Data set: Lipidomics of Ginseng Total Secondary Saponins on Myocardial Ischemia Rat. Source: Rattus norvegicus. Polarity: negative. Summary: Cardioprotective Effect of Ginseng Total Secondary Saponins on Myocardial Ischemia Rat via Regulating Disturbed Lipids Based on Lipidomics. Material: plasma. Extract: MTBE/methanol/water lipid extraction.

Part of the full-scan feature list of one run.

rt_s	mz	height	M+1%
733	816.532	2.2e4	47
733	826.663	1.3e4	43
734	894.549	7.7e4	50
734	911.566	5.6e4	57
734	953.539	2.7e4	54
734	835.535	2.2e4	52
735	885.550	4.1e6	50
735	826.560	3.1e6	46
735	442.775	1.2e5	61
735	413.280	9.9e4	54
735	442.781	3.6e4	-
735	413.285	2.5e4	48
736	749.583	2.1e4	41
737	864.576	1.6e4	50
739	802.560	5.5e6	47
739	852.577	3.8e5	49
739	861.551	2.0e5	49
739	401.280	1.4e5	53
739	401.285	4.6e4	45
739	792.533	3.2e4	40
739	803.598	1.8e4	29
740	870.549	8.3e4	45
740	819.552	3.9e4	40
740	810.530	2.9e4	41
741	738.509	3.2e4	-
741	862.599	3.1e4	59
741	761.583	2.0e4	-
742	828.576	1.4e6	49
742	414.288	4.8e4	48
742	803.544	2.9e4	36
742	764.546	2.0e4	-
742	818.548	1.8e4	-
743	746.514	5.0e4	46
743	896.565	4.6e4	47
743	764.525	1.4e4	-
743	845.567	1.3e4	-
744	887.567	3.0e5	53
744	911.567	4.9e4	53
744	714.509	4.4e4	44
745	840.577	2.5e5	52
